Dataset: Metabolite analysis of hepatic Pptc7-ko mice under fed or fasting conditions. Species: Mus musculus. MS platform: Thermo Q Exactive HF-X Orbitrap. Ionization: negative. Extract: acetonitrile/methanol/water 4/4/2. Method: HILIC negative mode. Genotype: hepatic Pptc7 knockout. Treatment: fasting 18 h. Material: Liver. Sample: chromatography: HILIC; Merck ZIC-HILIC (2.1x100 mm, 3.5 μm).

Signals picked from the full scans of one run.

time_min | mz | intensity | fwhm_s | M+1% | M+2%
0.04 | 156.0005 | 3.5e6 | 30 | - | -
0.04 | 156.9901 | 3.1e6 | 30 | - | -
0.04 | 142.0195 | 2.8e6 | 30 | - | -
0.04 | 156.9978 | 2.5e6 | 30 | - | -
0.04 | 119.9461 | 1.2e6 | 28 | - | -
0.05 | 274.8802 | 1.7e6 | 26 | - | -
0.05 | 223.0198 | 3.2e6 | 28 | - | -
0.06 | 248.9732 | 2.1e6 | 26 | - | -
0.06 | 134.0464 | 1.1e6 | 30 | - | -
0.06 | 276.9429 | 8.5e5 | 30 | - | -
0.06 | 275.9302 | 7.0e5 | 26 | - | -
0.08 | 114.9353 | 2.7e6 | 9 | - | -
0.09 | 117.9277 | 1.1e6 | 11 | - | -
0.10 | 116.9335 | 1.2e6 | 30 | - | -
0.13 | 208.9342 | 1.4e6 | 26 | - | -
0.13 | 231.9433 | 8.9e5 | 26 | - | -
0.15 | 116.0245 | 1.4e6 | 22 | - | -
0.18 | 148.9694 | 9.6e5 | 29 | - | -
0.19 | 85.0033 | 2.2e6 | 4 | - | -
0.19 | 91.0292 | 1.0e6 | 2 | - | -
0.20 | 235.9534 | 4.3e6 | 29 | - | -
0.20 | 158.9383 | 1.6e6 | 33 | - | -
0.20 | 128.0345 | 6.6e5 | 28 | - | -
0.21 | 136.9904 | 1.5e6 | 31 | - | -
0.21 | 235.9209 | 1.2e6 | 26 | - | -
0.21 | 295.8875 | 8.1e5 | 26 | - | -
0.27 | 85.0034 | 2.2e6 | 3 | - | -
0.27 | 157.0052 | 1.1e6 | 30 | - | -
0.30 | 116.9715 | 7.9e5 | 27 | - | -
0.31 | 91.0292 | 1.0e6 | 7 | - | -
0.33 | 85.0034 | 2.2e6 | 6 | - | -
0.33 | 160.9107 | 6.9e5 | 28 | - | -
0.34 | 94.9797 | 4.6e6 | 31 | - | -
0.34 | 84.9502 | 3.3e6 | 22 | - | -
0.34 | 124.0007 | 3.0e6 | 30 | - | -
0.35 | 401.1719 | 5.8e6 | 2 | 19 | -
0.35 | 384.1819 | 4.5e6 | 2 | 23 | -
0.35 | 162.9817 | 3.8e6 | 31 | - | -
0.35 | 114.9353 | 2.6e6 | 25 | - | -
0.35 | 162.9392 | 1.4e6 | 31 | - | -
0.35 | 85.9986 | 8.9e5 | 17 | - | -
0.36 | 156.0043 | 1.6e6 | 30 | - | -
0.36 | 504.2760 | 7.4e5 | 3 | - | -
0.37 | 174.0014 | 6.8e5 | 26 | - | -
0.38 | 135.9702 | 2.9e6 | 35 | - | -
0.38 | 246.9052 | 1.7e6 | 5 | - | -
0.38 | 91.0292 | 1.1e6 | 10 | - | -
0.38 | 171.0268 | 6.5e5 | 26 | - | -
0.39 | 84.9502 | 3.2e6 | 3 | - | -
0.39 | 244.9080 | 1.5e6 | 3 | - | -
0.40 | 417.0225 | 7.1e5 | 2 | - | -
0.41 | 421.2269 | 1.6e6 | 2 | - | -
0.42 | 495.2792 | 4.5e6 | 2 | 30 | -
0.42 | 221.0852 | 1.8e6 | 2 | - | -
0.42 | 344.0485 | 1.4e6 | 2 | - | -
0.42 | 116.0245 | 1.3e6 | 8 | - | -
0.42 | 551.3058 | 4.8e6 | 2 | - | -
0.42 | 509.2577 | 3.3e6 | 2 | - | -
0.42 | 220.0832 | 2.9e6 | 3 | - | -
0.42 | 238.0719 | 1.2e6 | 5 | - | -
0.42 | 491.2479 | 6.9e5 | 3 | - | -
0.42 | 269.1394 | 6.7e5 | 4 | - | -
0.42 | 404.0699 | 6.6e5 | 2 | - | -
0.43 | 328.0541 | 6.6e6 | 2 | - | -
0.43 | 493.3361 | 6.4e6 | 2 | 31 | -
0.43 | 96.9592 | 3.8e6 | 3 | - | -
0.43 | 244.8971 | 3.8e6 | 14 | - | -
0.43 | 465.9472 | 3.5e6 | 2 | - | -
0.43 | 550.2825 | 3.2e6 | 2 | - | -
0.43 | 491.3202 | 2.6e6 | 2 | - | -
0.43 | 204.0882 | 2.4e6 | 2 | - | -
0.43 | 279.1630 | 2.2e6 | 2 | - | -
0.43 | 323.1890 | 7.1e5 | 4 | - | -
0.44 | 536.3425 | 4.7e6 | 2 | - | -
0.44 | 461.2736 | 4.4e6 | 2 | - | -
0.44 | 350.1255 | 3.9e6 | 2 | - | -
0.44 | 511.2739 | 2.7e6 | 9 | - | -
0.44 | 172.1336 | 1.8e6 | 2 | - | -
0.44 | 158.9111 | 7.3e5 | 28 | - | -
0.44 | 245.8947 | 6.9e5 | 12 | - | -
0.45 | 486.3263 | 6.4e6 | 2 | - | -
0.45 | 437.2577 | 6.0e6 | 2 | - | -
0.45 | 254.9610 | 5.3e6 | 30 | - | -
0.45 | 464.2696 | 3.7e6 | 5 | - | -
0.45 | 460.3107 | 2.7e6 | 2 | - | -
0.45 | 307.1581 | 1.5e6 | 3 | - | -
0.45 | 146.9076 | 8.4e5 | 27 | - | -
0.46 | 284.0090 | 4.8e6 | 4 | - | -
0.46 | 602.4824 | 4.7e6 | 3 | 36 | -
0.46 | 469.2844 | 4.7e6 | 2 | - | -
0.46 | 479.2835 | 4.1e6 | 3 | - | -
0.46 | 586.4516 | 3.8e6 | 3 | - | -
0.46 | 209.0851 | 3.4e6 | 2 | - | -
0.46 | 509.3312 | 3.3e6 | 4 | - | -
0.46 | 513.3100 | 2.9e6 | 3 | - | -
0.46 | 480.2822 | 2.5e6 | 2 | - | -
0.46 | 279.1275 | 2.1e6 | 2 | - | -
0.46 | 495.3152 | 2.1e6 | 3 | - | -
0.46 | 240.0587 | 1.9e6 | 4 | - | -
0.46 | 224.0274 | 1.5e6 | 4 | - | -
0.46 | 477.2675 | 1.3e6 | 4 | - | -
0.46 | 167.9311 | 1.0e6 | 29 | - | -
0.46 | 209.9487 | 8.4e5 | 3 | - | -
0.46 | 512.7842 | 8.1e5 | 3 | - | -
0.46 | 462.2539 | 8.0e5 | 4 | - | -
0.46 | 235.9733 | 7.3e5 | 30 | - | -
0.47 | 305.9396 | 5.8e6 | 3 | - | -
0.47 | 252.0734 | 5.7e6 | 2 | - | -
0.47 | 443.2475 | 4.3e6 | 2 | - | -
0.47 | 91.0211 | 3.5e6 | 3 | - | -
0.47 | 572.4360 | 3.2e6 | 2 | - | -
0.47 | 630.4815 | 3.0e6 | 4 | - | -
0.47 | 446.2588 | 2.0e6 | 4 | - | -
0.47 | 473.3063 | 1.9e6 | 2 | - | -
0.47 | 149.0088 | 1.8e6 | 3 | - | -
0.47 | 241.0564 | 1.5e6 | 3 | - | -
0.47 | 225.0250 | 1.5e6 | 3 | - | -
0.47 | 217.8780 | 1.3e6 | 6 | - | -
0.47 | 166.0398 | 8.3e5 | 3 | - | -
0.47 | 217.0027 | 7.1e5 | 30 | - | -
0.48 | 313.0790 | 6.6e6 | 4 | - | -
0.48 | 402.2322 | 5.1e6 | 2 | - | -
0.48 | 449.1812 | 5.0e6 | 2 | - | -
0.48 | 632.4927 | 4.5e6 | 2 | - | -
0.48 | 408.2067 | 2.9e6 | 3 | - | -
0.48 | 653.4060 | 1.8e6 | 2 | - | -
0.48 | 144.0480 | 1.6e6 | 3 | - | -
0.48 | 137.9857 | 1.6e6 | 31 | - | -
0.48 | 526.3215 | 1.4e6 | 3 | - | -
0.48 | 373.0451 | 1.3e6 | 2 | - | -
0.48 | 709.6107 | 1.3e6 | 3 | - | -
0.48 | 359.1534 | 1.0e6 | 2 | - | -
0.48 | 114.9332 | 7.9e5 | 20 | - | -
0.48 | 225.0619 | 7.8e5 | 4 | - | -
0.48 | 93.0004 | 7.5e5 | 2 | - | -
0.48 | 146.8494 | 6.7e5 | 6 | - | -
0.48 | 419.2115 | 6.5e6 | 2 | - | -
0.48 | 388.1558 | 5.9e6 | 2 | - | -
0.48 | 374.7232 | 5.7e6 | 2 | - | -
0.48 | 188.1109 | 5.7e6 | 2 | - | -
0.48 | 303.2003 | 4.8e6 | 2 | - | -
0.48 | 567.3004 | 3.7e6 | 3 | - | -
0.48 | 289.1784 | 3.7e6 | 2 | - | -
0.48 | 84.9502 | 3.6e6 | 9 | - | -
0.48 | 374.7772 | 3.3e6 | 2 | - | -
0.48 | 420.2497 | 3.2e6 | 2 | - | -
0.48 | 339.1254 | 2.7e6 | 2 | - | -
0.48 | 281.1427 | 2.5e6 | 3 | - | -
0.48 | 317.1545 | 2.4e6 | 2 | - | -
0.48 | 766.4023 | 2.1e6 | 3 | - | -
0.48 | 489.2783 | 2.1e6 | 4 | - | -
0.48 | 245.9734 | 1.7e6 | 3 | - | -
0.48 | 337.1860 | 1.7e6 | 2 | - | -
0.48 | 176.0204 | 1.5e6 | 4 | - | -
0.48 | 706.6361 | 1.5e6 | 2 | - | -
0.48 | 83.0241 | 1.5e6 | 4 | - | -
0.48 | 646.6149 | 1.3e6 | 2 | - | -
0.48 | 543.2976 | 1.2e6 | 3 | - | -
0.48 | 167.1435 | 1.2e6 | 3 | - | -
0.48 | 208.0724 | 9.2e5 | 5 | - | -
0.49 | 173.9569 | 5.6e6 | 5 | 16 | -
0.49 | 221.1545 | 5.5e6 | 2 | - | -
0.49 | 326.0859 | 3.6e6 | 2 | - | -
0.49 | 750.4075 | 3.1e6 | 3 | 46 | -
0.49 | 497.3307 | 2.7e6 | 3 | - | -
0.49 | 367.2852 | 2.7e6 | 2 | - | -
0.49 | 283.9915 | 2.4e6 | 3 | - | -
0.49 | 204.0883 | 2.1e6 | 2 | - | -
0.49 | 511.3464 | 1.8e6 | 3 | - | -
0.49 | 117.9278 | 1.4e6 | 18 | - | -
0.49 | 299.0264 | 1.2e6 | 4 | - | -
0.49 | 525.2531 | 9.7e5 | 3 | - | -
0.49 | 233.9783 | 7.8e5 | 5 | - | -
0.50 | 268.0144 | 4.6e6 | 4 | - | -
0.50 | 174.9541 | 4.4e6 | 4 | - | -
0.50 | 134.0062 | 4.4e6 | 3 | - | -
0.50 | 96.9592 | 4.3e6 | 5 | - | -
0.50 | 128.0709 | 3.8e6 | 3 | - | -
0.50 | 665.2153 | 3.6e6 | 2 | - | -
0.50 | 413.1983 | 3.6e6 | 2 | - | -
0.50 | 491.1960 | 3.1e6 | 2 | - | -
0.50 | 254.0328 | 2.2e6 | 2 | - | -
0.50 | 289.6423 | 2.0e6 | 3 | - | -
0.50 | 155.9462 | 1.7e6 | 4 | - | -
0.50 | 275.9631 | 1.5e6 | 2 | - | -
0.51 | 129.0549 | 6.5e6 | 3 | - | -
0.51 | 398.2373 | 4.4e6 | 2 | - | -
0.51 | 606.3842 | 3.7e6 | 2 | - | -
0.51 | 569.3160 | 3.4e6 | 2 | - | -
0.51 | 300.8785 | 2.5e6 | 3 | - | -
0.51 | 483.3160 | 2.1e6 | 3 | - | -
0.51 | 301.5518 | 1.5e6 | 2 | - | -
0.52 | 416.2839 | 5.7e6 | 3 | - | -
0.52 | 195.1386 | 5.1e6 | 3 | - | -
0.52 | 607.4713 | 3.9e6 | 3 | - | -
0.52 | 302.8912 | 3.7e6 | 2 | - | -
0.52 | 107.0493 | 3.5e6 | 4 | - | -
0.52 | 361.2367 | 3.1e6 | 4 | - | -
0.52 | 247.0106 | 2.1e6 | 3 | - | -
0.52 | 104.0166 | 2.1e6 | 4 | - | -
0.52 | 79.9563 | 1.9e6 | 6 | - | -
0.52 | 135.9888 | 1.8e6 | 3 | - | -
0.52 | 297.2803 | 1.5e6 | 4 | - | -
0.52 | 418.3000 | 1.5e6 | 2 | - | -
0.53 | 269.2487 | 6.4e6 | 2 | - | -
0.53 | 346.2032 | 5.6e6 | 2 | - | -
0.53 | 402.2324 | 4.0e6 | 4 | - | -
0.53 | 351.2206 | 3.6e6 | 3 | - | -
0.53 | 318.0113 | 3.4e6 | 3 | - | -
0.53 | 527.2684 | 1.2e6 | 4 | - | -
0.53 | 325.2176 | 5.5e6 | 2 | - | -
0.53 | 398.2012 | 5.4e6 | 2 | - | -
0.53 | 380.1907 | 5.1e6 | 2 | - | -
0.53 | 315.1970 | 4.9e6 | 2 | - | -
0.53 | 375.2214 | 4.3e6 | 3 | - | -
0.53 | 241.2172 | 4.2e6 | 2 | - | -
0.53 | 317.2120 | 4.2e6 | 3 | - | -
0.53 | 395.2918 | 4.0e6 | 3 | - | -
0.53 | 193.0866 | 3.9e6 | 2 | - | -
0.53 | 406.2061 | 3.4e6 | 2 | - | -
0.53 | 257.1548 | 2.8e6 | 2 | - | -
0.53 | 396.1852 | 2.4e6 | 2 | - | -
0.53 | 273.6914 | 2.3e6 | 3 | - | -
0.54 | 247.1703 | 6.7e6 | 2 | - | -
0.54 | 294.1383 | 6.5e6 | 2 | - | -
0.54 | 344.1539 | 6.4e6 | 3 | - | -
0.54 | 199.1699 | 6.4e6 | 3 | - | -
0.54 | 93.0336 | 3.1e6 | 4 | - | -
0.54 | 113.2783 | 3.0e6 | 4 | - | -
0.54 | 559.4730 | 2.4e6 | 3 | - | -
0.54 | 319.2282 | 2.3e6 | 4 | - | -
0.54 | 345.2434 | 1.2e6 | 3 | - | -
0.55 | 295.2279 | 5.5e6 | 4 | - | -
0.55 | 152.9773 | 4.9e6 | 2 | - | -
0.55 | 405.2283 | 4.6e6 | 2 | - | -
0.55 | 557.4577 | 3.6e6 | 3 | - | -
0.56 | 200.9893 | 3.5e6 | 2 | - | -
0.56 | 299.2592 | 3.3e6 | 3 | - | -
0.56 | 113.3419 | 2.9e6 | 4 | - | -
0.56 | 171.1385 | 2.1e6 | 3 | - | -
0.57 | 271.2280 | 6.6e6 | 3 | - | -
0.57 | 529.2844 | 5.9e6 | 3 | - | -
0.57 | 346.1698 | 5.6e6 | 2 | - | -
0.57 | 302.1436 | 5.4e6 | 2 | - | -
0.57 | 474.2339 | 4.4e6 | 2 | - | -
0.57 | 490.2293 | 3.7e6 | 3 | - | -
0.57 | 525.2322 | 3.5e6 | 2 | - | -
0.58 | 241.1808 | 6.4e6 | 2 | - | -
0.58 | 269.2123 | 6.1e6 | 3 | - | -
0.58 | 361.2014 | 5.2e6 | 2 | - | -
0.58 | 243.1964 | 3.9e6 | 2 | - | -
0.58 | 239.1652 | 3.7e6 | 2 | - | -
0.58 | 309.1708 | 3.1e6 | 2 | - | -
0.58 | 293.2126 | 2.9e6 | 3 | - | -
0.58 | 253.1445 | 2.8e6 | 2 | - | -
0.58 | 215.1650 | 2.7e6 | 2 | - | -
0.58 | 236.1052 | 2.6e6 | 2 | - | -
0.58 | 373.2596 | 2.2e6 | 2 | - | -
0.58 | 335.2220 | 2.2e6 | 4 | - | -
0.58 | 427.2343 | 2.2e6 | 3 | - | -
0.58 | 267.1967 | 1.6e6 | 2 | - | -
0.58 | 455.2652 | 1.2e6 | 2 | - | -
0.58 | 471.2602 | 9.8e5 | 2 | - | -
0.59 | 228.1603 | 6.0e6 | 2 | - | -
0.59 | 171.1020 | 2.3e6 | 3 | - | -
0.59 | 594.2724 | 1.4e6 | 2 | - | -
0.59 | 333.2066 | 6.5e5 | 2 | - | -
0.60 | 315.1747 | 3.2e6 | 3 | 13 | -
0.60 | 123.9013 | 2.1e6 | 15 | - | -
0.60 | 392.1862 | 2.0e6 | 2 | - | -
0.60 | 128.0345 | 1.0e6 | 5 | - | -
0.60 | 365.2332 | 9.4e5 | 4 | - | -
0.60 | 343.1398 | 8.2e5 | 5 | - | -
0.60 | 186.1131 | 6.5e5 | 5 | - | -
0.60 | 217.0027 | 3.8e6 | 4 | - | -
0.60 | 434.2658 | 2.1e6 | 4 | 29 | -
0.60 | 235.9736 | 2.1e6 | 4 | - | -
0.60 | 411.1933 | 1.5e6 | 2 | - | -
0.60 | 283.1187 | 1.5e6 | 5 | - | -
0.60 | 201.0251 | 1.2e6 | 3 | - | -
0.60 | 474.2210 | 7.6e5 | 3 | - | -
0.61 | 156.9901 | 4.7e6 | 5 | - | -
0.61 | 488.2382 | 4.6e6 | 5 | - | -
0.61 | 201.9179 | 1.3e6 | 3 | - | -
0.61 | 127.0004 | 1.1e6 | 4 | - | -
0.61 | 363.2520 | 1.0e6 | 9 | - | -
0.61 | 146.9076 | 1.0e6 | 4 | - | -
0.62 | 223.0197 | 4.1e6 | 4 | - | -
0.62 | 73.0285 | 1.7e6 | 14 | - | -
0.62 | 91.0292 | 9.8e5 | 4 | - | -
0.63 | 124.0008 | 3.5e6 | 6 | - | -
0.63 | 844.5122 | 1.9e6 | 7 | - | -
0.63 | 305.0231 | 1.3e6 | 5 | - | -
0.63 | 712.4926 | 1.1e6 | 9 | - | -
0.63 | 848.5418 | 9.8e5 | 4 | 32 | -
0.63 | 856.5111 | 9.5e5 | 7 | - | -
0.63 | 846.5243 | 7.6e5 | 5 | - | -
0.63 | 409.2363 | 7.3e5 | 4 | - | -
0.63 | 116.9716 | 6.9e5 | 8 | - | -
0.64 | 169.0168 | 5.4e6 | 6 | - | -
0.64 | 82.9532 | 4.4e6 | 2 | - | -
0.64 | 360.1302 | 2.6e6 | 10 | 26 | -
0.64 | 337.2363 | 2.4e6 | 8 | 24 | -
0.64 | 857.5194 | 2.1e6 | 7 | 65 | -
0.64 | 108.9953 | 1.1e6 | 7 | - | -
0.64 | 286.9509 | 1.0e6 | 7 | - | -
0.64 | 553.3751 | 7.1e5 | 4 | - | -
0.65 | 740.5238 | 5.1e6 | 9 | 43 | -
0.65 | 333.1112 | 4.1e6 | 4 | 18 | 37
0.65 | 188.9858 | 3.9e6 | 3 | - | -
0.65 | 186.9731 | 2.1e6 | 4 | - | -
0.65 | 208.9342 | 2.1e6 | 14 | - | -
0.65 | 736.4907 | 1.5e6 | 8 | - | -
0.65 | 883.5341 | 1.4e6 | 4 | 55 | -
0.65 | 375.2209 | 1.0e6 | 11 | - | -
0.65 | 377.2367 | 8.8e5 | 13 | - | -
0.65 | 595.2903 | 8.5e5 | 4 | - | -
0.65 | 228.0005 | 7.5e5 | 8 | - | -
0.65 | 195.9917 | 6.8e5 | 8 | - | -
0.66 | 790.5396 | 5.8e6 | 7 | - | -
0.66 | 714.5087 | 4.5e6 | 9 | 54 | 18
0.66 | 599.3210 | 4.0e6 | 4 | 32 | -
0.66 | 835.5336 | 3.3e6 | 6 | - | -
0.66 | 742.5395 | 2.7e6 | 9 | 51 | 17
0.66 | 845.5155 | 1.3e6 | 4 | - | -
0.66 | 832.5119 | 1.3e6 | 6 | 74 | -
0.66 | 437.2406 | 1.3e6 | 9 | - | -
0.66 | 722.5137 | 1.0e6 | 5 | 50 | -
0.66 | 748.5262 | 1.0e6 | 4 | - | -
0.66 | 138.9520 | 8.8e5 | 3 | - | -
0.66 | 861.5493 | 7.3e5 | 9 | - | -
0.66 | 465.3048 | 7.0e5 | 8 | - | -
0.66 | 967.5528 | 6.8e5 | 4 | - | -
0.66 | 210.9623 | 6.6e5 | 6 | - | -
0.66 | 224.1736 | 6.4e5 | 3 | - | -
0.66 | 82.9532 | 5.3e6 | 3 | - | -
0.66 | 246.9403 | 1.8e6 | 7 | - | -
0.66 | 434.2373 | 7.4e5 | 5 | - | -
0.67 | 388.2532 | 1.5e6 | 5 | 28 | -
0.67 | 432.2216 | 1.1e6 | 4 | - | -
0.68 | 248.1325 | 1.1e6 | 4 | - | -
0.68 | 112.6271 | 7.3e5 | 6 | - | -
0.69 | 362.2375 | 1.7e6 | 4 | - | -
0.69 | 115.9197 | 1.4e6 | 10 | - | -
0.69 | 171.1384 | 9.3e5 | 4 | - | -
0.69 | 131.9434 | 8.8e5 | 8 | - | -
0.70 | 386.2374 | 3.2e6 | 4 | 28 | -
0.70 | 172.9402 | 2.7e6 | 4 | - | -
0.70 | 356.1903 | 1.7e6 | 4 | - | -
0.70 | 337.0388 | 1.3e6 | 5 | - | -
0.70 | 384.2217 | 1.2e6 | 4 | - | -
0.70 | 299.2592 | 9.9e5 | 4 | - | -
0.70 | 134.8938 | 9.4e5 | 6 | - | -
0.70 | 103.9757 | 8.1e5 | 8 | - | -
0.70 | 112.3731 | 6.8e5 | 3 | - | -
0.71 | 130.9433 | 6.3e6 | 9 | - | -
0.71 | 157.1227 | 4.8e6 | 4 | - | -
0.71 | 213.9634 | 3.5e6 | 4 | - | -
0.71 | 101.0012 | 1.8e6 | 9 | - | -
0.71 | 358.2060 | 1.4e6 | 3 | - | -
0.71 | 360.2218 | 1.3e6 | 4 | - | -
0.72 | 212.0054 | 6.2e6 | 5 | - | -
0.72 | 627.5002 | 3.4e6 | 3 | 43 | -
0.72 | 332.1902 | 3.2e6 | 3 | 18 | -
0.72 | 330.1747 | 3.0e6 | 4 | 15 | -
0.72 | 297.2436 | 2.7e6 | 5 | 23 | -
0.72 | 354.1747 | 1.6e6 | 4 | - | -
0.72 | 295.2279 | 1.6e6 | 5 | 31 | -
0.72 | 113.2802 | 8.9e5 | 6 | - | -
0.72 | 334.2059 | 8.1e5 | 3 | - | -
0.72 | 313.1811 | 7.9e5 | 3 | - | -
0.72 | 355.1780 | 6.6e5 | 3 | - | -
0.72 | 271.2280 | 4.0e6 | 4 | 17 | -
0.72 | 143.1070 | 1.4e6 | 4 | - | -
0.72 | 101.9329 | 1.0e6 | 8 | - | -
0.72 | 372.1852 | 9.3e5 | 4 | - | -
0.72 | 214.0012 | 7.7e5 | 3 | - | -
0.73 | 105.9192 | 2.9e6 | 3 | - | -
0.73 | 202.0539 | 2.5e6 | 3 | - | -
0.73 | 103.9200 | 1.1e6 | 3 | - | -
0.73 | 202.0175 | 6.8e5 | 4 | - | -
0.74 | 200.9893 | 3.6e6 | 4 | - | -
0.74 | 269.2124 | 3.1e6 | 5 | 17 | 25
0.74 | 304.1589 | 2.1e6 | 4 | - | -
0.74 | 328.1590 | 8.6e5 | 5 | - | -
0.74 | 492.2794 | 8.1e5 | 9 | - | -
0.74 | 306.1746 | 7.0e5 | 5 | - | -
0.74 | 315.1966 | 6.5e5 | 5 | - | -
0.75 | 736.5217 | 4.2e6 | 4 | 48 | -
0.76 | 243.1965 | 3.6e6 | 3 | 16 | -
0.76 | 353.0337 | 1.4e6 | 3 | - | -
0.76 | 260.0235 | 8.1e5 | 2 | - | -
0.76 | 267.1966 | 7.6e5 | 4 | - | -
0.76 | 129.0913 | 7.2e5 | 5 | - | -
0.77 | 434.8615 | 4.7e6 | 17 | 24 | -
0.77 | 311.9017 | 3.5e6 | 17 | - | -
0.77 | 294.8882 | 2.4e6 | 16 | - | -
0.77 | 85.0034 | 2.1e6 | 37 | - | -
0.77 | 96.0082 | 8.8e5 | 5 | - | -
0.77 | 865.5036 | 7.6e5 | 4 | 57 | -
